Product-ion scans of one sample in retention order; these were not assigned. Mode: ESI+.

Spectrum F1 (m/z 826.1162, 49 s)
> 40 % at m/z 188.069,622.028.
10–40 % at m/z 205.095,623.031.
≤ 10 % at m/z 146.059,189.073,540.005.

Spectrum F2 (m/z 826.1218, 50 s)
> 40 % at m/z 188.070,622.029.
10–40 % at m/z 205.096,623.033.
≤ 10 % at m/z 146.059,189.072.

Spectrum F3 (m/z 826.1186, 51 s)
> 40 % at m/z 188.070,622.029.
10–40 % at m/z 205.097,623.031.
≤ 10 % at m/z 146.059,189.072.

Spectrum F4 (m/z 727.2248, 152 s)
> 40 % at m/z 406.061.
10–40 % at m/z 100.075,100.112,144.104,263.022,407.067,450.054.
≤ 10 % at m/z 82.069,101.115,126.093,185.128,207.032,242.078,249.022,250.042,254.141,264.024,282.025,299.172,303.090,329.077,351.016.

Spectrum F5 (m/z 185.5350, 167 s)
> 40 % at m/z 125.004.
10–40 % at m/z 126.005,126.996,140.998,156.022.
≤ 10 % at m/z 82.982,99.000,134.958,182.029,183.031.

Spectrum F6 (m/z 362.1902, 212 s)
> 40 % at m/z 181.038,187.144,233.063,251.076.

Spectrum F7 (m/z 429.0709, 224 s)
> 40 % at m/z 137.033,138.010,149.034,153.029,167.043,297.009.
10–40 % at m/z 113.027,121.038,125.005,126.012,135.017,140.014,141.000,152.996,156.022,168.021,181.021,211.036,239.013,259.051,287.046,318.065.

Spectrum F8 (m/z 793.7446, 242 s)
> 40 % at m/z 213.086.
10–40 % at m/z 183.151,203.065,211.144,214.090,242.150,263.138,284.124,285.122,339.202,425.121,443.139,514.172,763.916,764.435.
≤ 10 % at m/z 110.073,185.054,230.115,298.177,328.109,515.186,764.920.

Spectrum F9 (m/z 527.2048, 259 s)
> 40 % at m/z 127.035,308.134,342.166.
10–40 % at m/z 141.016,189.094,338.163,342.668,343.164,344.145,351.173,370.161,392.206,402.192,406.219,460.273,461.266.
≤ 10 % at m/z 113.025,197.083,309.136,351.677,374.195,393.210.

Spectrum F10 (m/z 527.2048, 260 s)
> 40 % at m/z 127.035,308.134,342.167.
10–40 % at m/z 141.015,181.087,203.091,338.162,342.667,344.141,351.169,374.191,392.207,393.212,402.189,406.222,460.265,461.267.
≤ 10 % at m/z 199.098,209.076,345.152,350.158,364.176.

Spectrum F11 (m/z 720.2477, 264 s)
> 40 % at m/z 180.102,338.089.
10–40 % at m/z 167.042,181.061,181.104,273.065,306.067,317.036,372.077,416.069.
≤ 10 % at m/z 126.011,126.091,137.034,149.035,209.016,253.034,285.013,325.046,339.095,354.071,384.079,417.074.

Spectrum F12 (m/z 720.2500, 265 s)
> 40 % at m/z 180.101.
10–40 % at m/z 120.079,167.042,227.046,306.065,338.092,372.078,416.075.
≤ 10 % at m/z 159.089,169.060,184.033,201.046,207.047,250.093,268.048,273.059,339.091,340.085,352.045,354.077,385.083,622.029.

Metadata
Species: Homo sapiens
Acquired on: maXis
Material: plasma
Data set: S aureus infection biomarkers
Keywords: GNPS, Metabolomics, plasma, human
MassIVE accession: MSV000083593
